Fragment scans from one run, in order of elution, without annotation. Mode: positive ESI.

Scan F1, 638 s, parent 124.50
55.053:58 58.064:525 59.048:229 59.070:171 65.037:132 67.056:52 70.065:111 72.080:145 73.063:171 77.038:107 84.045:57 84.958:70 91.052:92 100.074:51 106.063:59 114.067:54 114.091:59 116.071:50 118.085:999 119.085:133 121.028:109 122.094:56

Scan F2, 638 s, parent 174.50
55.053:239 59.049:272 70.065:290 73.065:313 77.038:222 84.959:204 91.054:200 93.070:263 128.058:207 130.067:300 131.081:204 133.067:341 133.099:282 135.044:502 135.106:377 149.024:999 155.100:226 157.092:483 162.112:963 163.042:337 163.120:257 171.147:270

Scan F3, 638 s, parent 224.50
73.064:163 91.055:239 93.070:137 129.071:186 147.086:128 149.024:850 155.071:171 159.067:432 159.120:136 165.057:364 177.057:144 177.128:164 195.142:135 203.060:201 205.160:999 206.163:241 207.168:225 209.203:205 217.102:368 219.175:221 220.183:276 222.111:211

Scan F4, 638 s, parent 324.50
85.027:345 174.091:138 190.086:169 192.082:104 212.093:119 215.122:258 216.102:142 227.118:237 231.112:165 241.099:174 251.125:144 255.111:263 283.107:216 287.139:133 301.120:433 308.186:119 309.206:159 310.200:999 311.203:214 312.212:168 315.133:427 317.115:105

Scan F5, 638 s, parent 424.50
89.060:99 99.043:103 133.089:176 149.022:108 185.116:130 209.129:100 295.105:101 295.233:98 319.242:226 337.256:364 338.255:115 355.265:124 385.152:132 400.291:124 403.178:219 409.218:108 410.254:119 412.284:999 413.286:327 414.309:137 419.226:117 421.257:124

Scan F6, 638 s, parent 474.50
133.086:440 147.066:408 207.032:236 221.086:333 281.051:217 341.018:968 342.020:364 369.126:266 412.287:253 429.090:660 430.296:288 431.075:220 445.119:999 446.120:352 447.114:303 448.311:279 453.219:382 458.286:282 459.280:277 463.258:243 464.289:448 471.297:240

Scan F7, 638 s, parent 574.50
343.162:360 344.171:377 345.179:488 346.183:107 464.218:56 465.227:60 466.232:79 467.244:53 468.250:116 469.255:141 470.265:999 471.266:402 472.270:63 551.243:55 563.241:48 565.248:55 570.302:65 571.304:49

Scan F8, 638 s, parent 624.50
355.071:341 412.284:314 430.299:577 431.299:172 448.306:560 449.315:186 466.314:205 492.248:179 508.222:226 509.230:131 607.287:218 609.279:281 610.191:500 611.180:400 612.184:285 613.300:472 614.301:144 615.316:470 616.309:226 617.332:999 618.337:377 619.338:135

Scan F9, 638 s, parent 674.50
337.252:136 412.287:565 413.292:168 429.091:89 430.298:937 431.299:325 448.307:999 449.310:387 466.318:649 467.316:181 488.301:252 504.274:159 624.335:131 642.351:800 643.355:362 644.358:93 653.286:113 655.287:153 659.372:363 660.385:158 664.332:677 665.332:273

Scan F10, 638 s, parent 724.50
539.295:171 701.354:345 702.279:999 703.293:686 704.406:271 705.408:219 706.351:208 706.420:219 707.406:191 708.435:236 709.280:278 710.290:283 711.355:198 713.349:301 714.301:220 714.358:261 715.365:208 717.365:198 718.261:879 718.399:187 719.266:268 721.299:397

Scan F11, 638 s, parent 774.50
752.312:672 753.367:860 754.423:524 755.375:604 756.225:565 756.371:552 757.376:862 758.212:999 759.218:757 760.230:620 761.242:473 761.390:863 762.384:567 763.358:690 764.391:527 766.471:567 767.326:514 768.468:474 769.339:909 770.381:680 771.334:503 772.419:625

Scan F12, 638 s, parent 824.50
740.265:346 801.386:709 802.354:311 804.390:440 805.295:311 805.396:361 806.458:298 807.378:363 808.380:441 809.358:387 810.455:286 813.365:520 815.379:599 816.194:470 816.324:300 817.421:999 818.413:313 819.318:326 820.408:363 820.946:365 821.351:509 822.370:443

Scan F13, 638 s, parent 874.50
851.384:173 852.455:186 853.287:233 853.368:149 853.530:208 857.352:306 859.428:468 860.494:167 860.740:191 861.430:999 862.456:408 862.737:168 863.254:167 863.456:198 864.358:203 865.381:175 867.523:150 868.490:199 869.340:162 870.522:180 872.133:169 872.407:187

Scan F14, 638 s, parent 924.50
883.548:124 901.554:155 903.425:255 904.304:109 905.463:999 905.801:114 906.258:113 906.474:436 907.285:113 907.483:319 908.491:185 908.571:163 909.077:143 909.319:294 909.563:126 910.497:101 911.532:126 912.567:122 916.772:101 921.501:520 922.011:241 922.517:203

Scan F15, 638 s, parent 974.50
950.506:397 951.509:309 952.518:233 953.847:233 955.356:226 958.571:266 959.419:182 960.374:227 961.837:197 963.559:189 964.340:318 964.600:228 964.860:197 965.535:999 966.524:556 966.583:190 967.035:212 967.562:418 968.514:312 971.613:274 972.138:242 972.531:328

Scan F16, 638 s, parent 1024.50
1001.495:141 1002.613:127 1004.514:91 1004.951:100 1005.132:91 1006.125:140 1007.036:172 1007.463:123 1009.359:115 1009.549:999 1010.409:100 1010.569:479 1011.559:169 1011.821:96 1013.534:100 1018.520:109 1018.837:96 1019.473:188 1020.376:152 1020.619:110 1021.416:100 1021.645:100

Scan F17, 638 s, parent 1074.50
1046.063:221 1050.571:245 1053.579:999 1054.603:648 1055.585:359 1056.584:267 1057.245:236 1058.033:245 1058.401:270 1058.579:290 1061.406:334 1063.313:290 1063.620:370 1064.622:440 1066.379:290 1068.096:371 1069.419:271 1069.602:348 1070.540:282 1071.405:235 1071.602:395 1072.552:427

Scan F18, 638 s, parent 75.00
51.021:88 53.001:129 55.051:79 58.879:55 59.048:999 60.043:78 60.080:91 61.031:179 65.037:57 69.041:300 70.063:74 72.079:70

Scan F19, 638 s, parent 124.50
56.050:66 58.028:70 58.065:737 59.048:267 59.071:267 60.080:71 65.038:138 70.064:134 72.080:147 73.063:225 77.039:110 79.055:68 91.054:125 93.057:91 108.079:71 113.102:98 114.088:129 118.086:999 119.086:108 121.029:176 121.091:69 122.097:114

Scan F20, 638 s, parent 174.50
70.066:319 73.065:378 85.029:232 91.055:223 95.087:222 105.070:314 107.082:242 115.056:271 121.030:223 130.066:211 135.046:600 149.024:936 153.127:220 156.082:214 157.099:508 158.092:331 162.116:999 163.041:275 163.126:290 166.122:292 170.097:216 171.148:298

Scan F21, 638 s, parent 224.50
69.069:163 73.064:325 91.053:187 93.069:248 111.116:144 121.028:224 129.068:163 141.002:179 149.024:999 155.068:218 159.067:331 161.096:164 165.055:566 177.056:191 177.133:187 195.133:220 204.124:145 205.160:495 207.162:257 217.109:331 218.095:149 220.184:322

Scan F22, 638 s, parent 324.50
85.028:382 112.896:140 136.075:146 174.090:272 190.086:210 191.084:148 215.124:328 216.117:194 231.112:162 241.101:155 251.122:140 255.111:189 283.107:295 291.135:209 301.122:558 303.179:162 305.097:206 310.201:999 311.203:329 312.219:221 315.133:486 317.118:255

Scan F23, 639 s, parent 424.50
133.085:244 177.115:165 207.029:142 209.127:119 213.160:99 295.100:131 319.236:254 337.250:413 338.252:99 355.263:175 401.169:107 403.176:559 404.182:178 405.176:141 409.187:175 412.282:999 413.286:168 414.223:155 414.291:226 418.150:101 419.178:156 420.763:118

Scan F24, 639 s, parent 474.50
133.086:293 147.065:256 207.034:203 221.083:309 281.051:243 295.103:168 341.019:999 342.017:302 369.119:303 412.288:223 429.090:511 430.090:317 431.088:196 445.124:798 446.122:274 447.118:370 454.202:171 460.168:180 462.158:184 463.160:160 463.291:194 464.293:202

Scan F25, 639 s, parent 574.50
343.164:480 344.171:246 345.179:519 346.182:128 464.218:59 465.221:46 466.230:78 467.235:59 468.249:82 469.252:119 470.264:999 471.270:380 472.270:62 551.252:43 553.271:40 565.260:71 566.277:56 570.310:53 571.297:56

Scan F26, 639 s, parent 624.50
355.071:391 356.072:167 412.288:370 430.297:622 431.302:228 448.306:596 449.309:218 466.312:228 492.248:234 507.215:158 508.223:162 607.298:177 609.290:349 610.186:533 611.191:298 612.183:212 613.183:172 613.302:479 615.314:556 616.312:282 617.331:999 618.336:504

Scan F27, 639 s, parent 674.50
337.255:170 412.286:503 413.290:185 430.298:927 431.300:304 448.307:999 449.310:399 466.316:592 467.320:208 488.301:391 504.271:276 624.332:128 642.350:690 643.349:342 651.261:148 653.281:157 655.282:207 656.302:121 659.374:361 660.373:148 664.330:924 665.334:432

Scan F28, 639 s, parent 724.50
671.267:137 680.300:116 701.357:214 702.286:999 703.297:317 704.289:196 704.382:103 705.402:100 706.358:159 709.289:141 709.351:126 711.333:174 713.335:141 714.295:241 715.351:141 716.393:127 718.260:547 718.376:153 719.264:269 720.257:201 720.391:101 721.290:175

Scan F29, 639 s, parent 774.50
752.472:257 754.435:549 755.342:433 756.215:266 756.398:242 757.354:999 758.219:644 758.429:318 759.224:494 759.350:292 760.234:562 762.401:260 764.415:377 765.310:411 765.420:661 768.463:252 769.349:278 769.984:269 770.370:235 770.420:284 771.347:539 772.445:320

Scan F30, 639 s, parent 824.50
800.484:240 801.399:736 804.430:242 805.416:262 806.387:328 806.460:319 807.367:495 808.346:270 810.389:290 813.281:337 813.379:355 814.184:254 814.395:405 815.386:395 816.310:320 817.438:999 818.437:376 819.517:272 820.386:387 821.350:349 822.466:320 824.489:455

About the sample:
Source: Homo sapiens
Mass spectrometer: TripleTOF 5600+
Sample: clinical group: NASH with hepatocellular carcinoma; method: SWATH positive mode; material: serum
Study: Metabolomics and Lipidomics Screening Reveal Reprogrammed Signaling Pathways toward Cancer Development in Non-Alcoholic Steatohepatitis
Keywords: NASH, HCC, Cancer, Metabolomics
